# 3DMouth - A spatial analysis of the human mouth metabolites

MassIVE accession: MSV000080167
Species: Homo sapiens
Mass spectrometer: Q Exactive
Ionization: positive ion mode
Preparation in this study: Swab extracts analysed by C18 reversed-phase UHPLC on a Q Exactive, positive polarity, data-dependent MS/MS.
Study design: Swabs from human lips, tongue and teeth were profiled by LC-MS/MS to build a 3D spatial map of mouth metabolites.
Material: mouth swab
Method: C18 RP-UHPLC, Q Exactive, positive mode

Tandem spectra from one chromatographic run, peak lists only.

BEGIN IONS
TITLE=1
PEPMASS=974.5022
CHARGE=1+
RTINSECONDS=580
103.0757 100
147.1015 27
239.0947 18
299.0613 11
89.0602 10
147.0471 9
167.0553 8
91.0578 6
133.0859 5
87.0446 5
104.0802 5
117.0912 4
95.0173 4
225.0428 4
115.0770 4
191.0733 4
159.1015 4
221.0841 4
974.5042 3
285.0092 3
240.0996 3
237.0829 3
END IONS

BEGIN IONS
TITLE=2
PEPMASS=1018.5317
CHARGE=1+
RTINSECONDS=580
103.0757 100
147.1014 27
239.0947 17
89.0602 11
299.0612 10
167.0554 9
147.0471 7
91.0578 6
133.0877 6
104.0803 5
87.0455 5
95.0164 5
115.0756 5
225.0428 5
117.0911 4
159.1014 3
191.0735 3
240.0963 3
221.0877 3
285.0145 3
195.0503 3
355.0698 3
END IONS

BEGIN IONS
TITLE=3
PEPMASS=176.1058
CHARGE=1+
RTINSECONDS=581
135.0791 100
176.1057 71
134.0713 50
82.0531 39
95.0608 23
94.0530 15
108.0685 10
136.0855 10
161.0820 9
93.0452 7
153.0896 7
120.0558 7
136.0742 6
83.0610 4
137.0821 4
110.0716 4
149.0822 4
122.0714 4
96.0690 3
109.0769 3
148.0868 3
81.0453 2
END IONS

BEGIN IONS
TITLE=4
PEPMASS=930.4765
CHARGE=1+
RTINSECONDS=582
103.0757 100
147.1015 26
239.0948 16
299.0614 10
147.0471 9
89.0602 7
167.0554 7
91.0579 5
104.0790 5
191.0733 5
930.4756 4
87.0445 4
133.0860 4
225.0425 4
115.0756 4
95.0164 3
117.0912 3
237.0789 3
240.0955 3
159.1015 3
285.0092 3
195.0501 3
END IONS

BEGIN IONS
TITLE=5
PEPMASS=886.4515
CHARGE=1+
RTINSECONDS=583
103.0757 100
147.1015 22
239.0948 15
147.0471 10
299.0613 9
167.0553 7
89.0602 6
91.0579 5
104.0790 5
225.0427 5
237.0790 4
95.0162 4
191.0733 4
115.0756 3
886.4474 3
133.0859 3
195.0505 3
87.0446 3
300.0621 3
159.1015 3
285.0091 3
221.0842 3
END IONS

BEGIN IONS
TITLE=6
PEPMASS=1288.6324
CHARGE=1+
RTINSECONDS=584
1288.6246 100
103.0757 56
147.1013 12
104.0795 4
89.0606 4
147.0482 3
91.0581 2
95.0164 2
225.0435 2
87.0450 2
133.0866 2
299.0651 1
237.0816 1
117.0914 1
397.2127 1
300.0669 1
1122.1836 1
195.0508 1
825.4791 1
727.1104 1
170.0039 1
117.9467 1
END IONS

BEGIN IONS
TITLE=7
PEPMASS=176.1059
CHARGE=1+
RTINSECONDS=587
135.0791 100
176.1057 69
134.0713 49
82.0531 35
95.0608 21
94.0530 15
136.0855 11
108.0685 9
161.0820 9
153.0895 7
93.0452 7
120.0557 6
136.0741 6
137.0820 5
110.0716 5
122.0714 4
149.0821 4
83.0609 4
148.0868 3
109.0768 3
96.0690 3
108.0565 3
END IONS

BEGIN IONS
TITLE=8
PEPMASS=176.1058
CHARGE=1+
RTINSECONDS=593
135.0791 100
176.1057 69
134.0713 48
82.0531 37
95.0608 21
94.0530 15
108.0685 9
136.0854 9
161.0820 9
153.0895 7
93.0452 7
120.0557 6
136.0741 6
137.0820 4
83.0609 4
110.0715 4
122.0714 4
149.0821 3
148.0866 3
109.0768 3
96.0686 3
107.0607 3
END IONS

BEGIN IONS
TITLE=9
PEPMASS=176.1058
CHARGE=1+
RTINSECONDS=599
135.0791 100
176.1057 65
134.0713 53
82.0531 35
95.0608 21
94.0530 18
136.0854 10
108.0685 10
161.0820 9
93.0452 8
120.0558 6
153.0895 6
136.0740 6
137.0820 5
110.0715 5
83.0609 4
122.0714 4
149.0821 4
109.0769 3
148.0868 3
96.0687 3
108.0567 3
END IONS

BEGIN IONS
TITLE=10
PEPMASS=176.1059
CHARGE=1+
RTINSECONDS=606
135.0790 100
176.1056 61
134.0713 51
82.0531 32
95.0608 18
94.0530 17
108.0684 10
136.0851 9
161.0819 8
93.0452 7
153.0894 6
120.0557 6
136.0740 5
137.0820 4
110.0715 3
149.0821 3
83.0609 3
122.0714 3
148.0867 3
96.0686 3
109.0769 2
109.0399 2
END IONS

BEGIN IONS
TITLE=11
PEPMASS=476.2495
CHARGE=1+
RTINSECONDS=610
155.0702 100
433.2063 71
173.0808 25
217.1069 24
434.2101 19
389.1888 13
111.0452 10
156.0752 4
129.0560 4
261.1378 3
83.0501 3
430.2464 3
89.0608 3
333.2260 3
156.8509 3
END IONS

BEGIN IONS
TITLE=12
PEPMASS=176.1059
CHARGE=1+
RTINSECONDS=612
135.0791 100
176.1057 63
134.0713 52
82.0531 36
95.0608 21
94.0530 17
108.0685 10
136.0853 9
161.0819 9
93.0452 7
120.0557 6
153.0895 6
136.0740 5
137.0820 4
83.0609 4
110.0715 4
149.0821 3
122.0713 3
148.0867 3
96.0686 3
109.0768 3
81.0453 2
END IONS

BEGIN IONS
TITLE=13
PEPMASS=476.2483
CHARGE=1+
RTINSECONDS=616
155.0702 100
433.2063 68
173.0810 24
217.1103 23
434.2104 19
111.0455 14
389.1879 13
156.0755 10
83.0502 3
261.1371 3
83.0614 2
156.0593 2
END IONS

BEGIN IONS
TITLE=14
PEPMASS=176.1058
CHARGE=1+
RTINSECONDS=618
135.0790 100
176.1057 70
134.0713 48
82.0531 33
95.0608 20
94.0530 14
136.0856 11
108.0685 8
161.0819 8
153.0895 7
136.0742 7
93.0452 7
120.0557 6
137.0821 5
149.0823 5
110.0715 4
83.0609 4
122.0714 4
148.0867 3
109.0769 3
96.0687 3
108.0566 3
END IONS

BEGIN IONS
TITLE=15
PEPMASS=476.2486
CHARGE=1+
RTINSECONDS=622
155.0724 100
433.2071 54
173.0813 23
217.1077 19
389.1802 17
434.2098 15
111.0457 12
85.0771 3
83.0504 3
261.1362 3
156.0752 3
258.7558 3
116.1455 3
83.0922 2
117.9636 2
205.0925 2
END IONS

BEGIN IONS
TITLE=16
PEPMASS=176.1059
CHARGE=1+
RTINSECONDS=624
135.0791 100
176.1056 74
134.0713 46
82.0531 38
95.0608 21
94.0530 14
108.0685 9
136.0852 9
161.0820 9
153.0895 8
93.0452 7
120.0557 6
136.0741 5
137.0820 4
83.0609 4
110.0716 4
149.0821 3
122.0714 3
96.0689 3
148.0867 3
109.0769 2
107.0607 2
END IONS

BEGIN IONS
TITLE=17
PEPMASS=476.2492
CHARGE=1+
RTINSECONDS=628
155.0702 100
433.2068 56
173.0810 26
217.1107 23
111.0457 12
434.2173 11
389.1877 11
83.0503 5
156.0751 5
435.2242 3
89.0609 3
345.1579 3
457.3738 3
111.0388 2
90.9781 2
93.9632 2
83.0862 2
END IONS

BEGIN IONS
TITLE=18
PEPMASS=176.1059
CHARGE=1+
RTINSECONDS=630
135.0790 100
176.1057 66
134.0713 54
82.0531 37
95.0608 22
94.0530 16
136.0855 11
108.0685 10
161.0820 9
93.0452 8
136.0741 7
120.0557 7
153.0895 6
137.0820 5
110.0715 4
149.0821 4
83.0609 4
122.0714 4
148.0867 3
109.0768 3
96.0690 3
137.0944 3
END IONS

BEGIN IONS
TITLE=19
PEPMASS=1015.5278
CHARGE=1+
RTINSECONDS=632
103.0757 100
147.1014 21
89.0601 7
95.0164 5
133.0877 5
225.0430 5
104.0802 5
147.0492 4
87.0446 4
91.0587 3
539.3127 2
299.0663 2
117.0922 2
167.0575 2
363.2019 2
495.2849 1
237.0817 1
407.2296 1
226.0456 1
285.0135 1
319.1748 1
145.0690 1
END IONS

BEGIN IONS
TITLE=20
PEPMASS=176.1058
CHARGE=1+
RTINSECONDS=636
135.0791 100
176.1057 63
134.0713 51
82.0531 34
95.0608 20
94.0530 16
136.0855 11
108.0685 10
161.0820 9
93.0452 7
136.0740 7
120.0557 7
153.0895 6
137.0820 5
110.0716 5
149.0821 5
83.0609 4
122.0714 4
109.0769 3
148.0867 3
107.0607 3
96.0687 3
END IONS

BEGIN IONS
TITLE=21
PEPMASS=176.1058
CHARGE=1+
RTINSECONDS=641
135.0790 100
176.1056 64
134.0713 49
82.0531 33
95.0608 19
94.0530 16
136.0854 10
108.0684 9
161.0820 8
93.0452 7
153.0895 7
136.0741 6
120.0557 6
137.0820 5
110.0715 4
149.0821 4
83.0609 4
122.0714 3
148.0867 3
96.0689 3
109.0767 3
137.0943 2
END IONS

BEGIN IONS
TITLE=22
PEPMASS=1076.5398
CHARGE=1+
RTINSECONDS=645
103.0757 100
147.1036 20
1076.5402 11
89.0611 7
91.0589 6
104.0804 6
407.2328 4
147.0481 3
95.0171 2
133.0870 2
299.0642 2
319.1762 2
495.2836 2
191.0757 2
275.1497 2
1050.2035 2
1019.6768 2
1067.2639 2
117.0920 1
195.0515 1
353.7428 1
148.1062 1
END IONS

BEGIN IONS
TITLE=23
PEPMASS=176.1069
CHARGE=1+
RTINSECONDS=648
135.0791 100
176.1057 71
134.0713 49
82.0531 40
95.0608 22
94.0530 16
136.0857 12
108.0685 10
161.0820 9
136.0742 8
93.0452 8
153.0896 7
120.0558 7
149.0822 6
137.0820 5
83.0609 5
110.0716 5
122.0715 4
96.0690 3
108.0566 3
109.0770 3
137.0945 3
END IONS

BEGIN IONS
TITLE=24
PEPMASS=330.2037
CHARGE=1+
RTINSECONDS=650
207.1239 100
124.0870 83
165.1158 81
148.0869 16
166.0973 14
208.1272 13
196.0205 10
230.1398 9
83.0619 8
166.1175 7
125.0907 7
125.0725 4
231.1259 2
272.1527 1
90.9778 1
167.1022 1
231.1461 1
314.0874 1
149.0618 1
190.0993 1
189.1145 1
END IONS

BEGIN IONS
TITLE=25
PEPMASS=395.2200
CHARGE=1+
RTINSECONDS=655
331.1782 100
349.1881 96
189.0057 87
174.9923 73
173.0111 72
177.0080 67
367.2057 46
116.9736 44
330.8261 42
158.9973 37
332.8214 37
333.1796 36
191.0242 34
350.1982 33
351.1906 33
261.8987 32
332.1854 29
116.9858 27
348.8355 24
195.0695 24
350.7887 24
203.0224 19
END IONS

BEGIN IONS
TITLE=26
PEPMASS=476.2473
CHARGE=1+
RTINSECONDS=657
155.0724 100
173.0812 28
217.1098 21
389.1876 17
433.2126 16
111.0453 8
437.4380 5
261.1367 5
433.1555 5
90.9780 5
325.7589 4
434.2167 4
102.0147 4
236.9574 4
END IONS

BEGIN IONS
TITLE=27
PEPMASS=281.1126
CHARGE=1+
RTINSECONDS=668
219.0763 100
231.8994 46
237.0869 44
107.0718 31
236.8782 29
259.8943 29
89.0603 29
84.9611 27
193.1000 23
208.8865 22
234.9612 17
241.8875 17
175.0501 16
220.0800 15
216.9531 8
193.0631 7
213.8919 7
147.0570 7
276.9051 6
238.0930 6
102.9712 5
229.9062 5
END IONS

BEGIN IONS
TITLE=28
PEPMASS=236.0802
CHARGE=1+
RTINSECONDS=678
213.9224 100
236.0803 37
155.0723 26
231.9333 25
169.9328 23
201.9225 22
203.9383 22
183.9122 17
163.0300 12
214.0891 12
113.9641 10
219.9337 10
214.9235 9
226.8973 9
185.9303 7
84.9610 7
193.0998 6
213.8933 6
208.8864 6
131.9757 5
173.0824 5
111.0447 4
END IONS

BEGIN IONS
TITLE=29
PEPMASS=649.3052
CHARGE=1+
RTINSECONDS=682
155.0703 100
217.1073 45
173.0830 31
649.3108 18
111.0450 11
156.0753 7
198.2135 5
END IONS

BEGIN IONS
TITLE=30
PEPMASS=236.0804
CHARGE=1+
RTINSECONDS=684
213.9225 100
236.0844 29
201.9224 28
231.9329 23
155.0724 21
169.9328 21
183.9122 21
203.9414 21
163.0279 12
219.9336 9
214.9230 8
214.0888 6
84.9611 6
185.9307 5
173.0837 5
113.9653 5
226.8964 4
193.0995 4
111.0450 2
115.9653 2
181.0634 2
119.0026 2
END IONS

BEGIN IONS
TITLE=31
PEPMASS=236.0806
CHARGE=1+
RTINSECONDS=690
213.9225 100
236.0803 24
201.9225 21
203.9415 20
183.9121 19
169.9326 19
231.9330 16
155.0725 16
219.9334 9
214.9268 8
163.0300 8
214.0889 7
185.9307 6
84.9612 6
181.0649 5
111.0457 4
113.9648 3
193.0984 2
159.0690 2
226.8961 2
173.0823 2
87.0452 2
END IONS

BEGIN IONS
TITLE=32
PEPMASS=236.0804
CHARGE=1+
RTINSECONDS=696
213.9225 100
236.0805 29
201.9227 22
169.9327 18
231.9332 18
203.9384 18
155.0703 17
183.9120 16
219.9329 10
163.0274 8
214.9265 8
173.0833 5
185.9308 5
214.0892 4
84.9613 4
213.8934 4
193.1000 3
111.0455 3
186.9373 2
87.0452 2
113.9651 1
131.9749 1
END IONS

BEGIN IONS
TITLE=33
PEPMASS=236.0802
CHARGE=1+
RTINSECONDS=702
213.9225 100
201.9227 24
236.0803 23
203.9415 22
155.0703 19
183.9121 19
169.9328 18
231.9332 18
219.9332 11
163.0303 8
214.9268 7
214.0891 5
185.9305 5
111.0458 4
213.8934 4
84.9611 3
193.0995 3
173.0831 2
87.0453 2
113.9647 2
181.0404 2
179.1079 2
END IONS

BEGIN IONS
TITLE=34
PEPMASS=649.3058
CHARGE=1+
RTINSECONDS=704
155.0702 100
217.1106 41
173.0825 25
111.0455 22
156.0756 9
610.4559 8
457.2744 7
END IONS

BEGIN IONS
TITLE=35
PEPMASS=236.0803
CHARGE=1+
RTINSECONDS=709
213.9225 100
236.0802 28
201.9258 27
203.9384 22
169.9328 21
155.0706 20
183.9148 18
231.9368 18
219.9330 11
163.0301 9
214.9270 9
185.9302 5
84.9611 4
214.0886 4
111.0450 2
173.0818 2
181.0644 2
181.0403 2
159.0695 2
232.9369 2
186.9380 2
159.0347 2
END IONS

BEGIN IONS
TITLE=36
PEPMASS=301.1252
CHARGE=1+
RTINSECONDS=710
301.1256 100
251.8896 13
256.8549 7
254.8507 7
277.8674 7
272.8618 7
224.8996 6
274.9079 4
256.8865 4
91.9269 4
84.9609 3
158.9774 3
END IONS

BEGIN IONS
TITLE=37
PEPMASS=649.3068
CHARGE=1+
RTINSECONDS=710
155.0702 100
173.0832 21
217.1095 20
111.0451 10
156.0754 9
189.0617 5
83.0504 4
236.9169 4
END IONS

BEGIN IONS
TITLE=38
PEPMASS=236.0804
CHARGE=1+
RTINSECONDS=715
213.9225 100
236.0803 26
201.9257 22
169.9327 21
183.9120 20
203.9415 19
155.0702 18
231.9329 15
163.0281 10
219.9330 10
214.9263 8
214.0889 6
84.9611 5
213.8934 4
185.9306 4
177.0568 4
173.0826 4
90.9778 3
111.0455 2
159.0688 2
181.0400 2
193.0994 2
END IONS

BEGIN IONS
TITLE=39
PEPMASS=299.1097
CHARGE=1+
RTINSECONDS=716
299.1092 100
253.8845 29
276.9047 15
254.8508 15
252.8504 14
294.8725 13
272.8621 11
213.0747 11
253.8520 10
276.8712 10
89.0608 9
81.0718 9
267.8549 8
234.8400 8
103.9755 7
END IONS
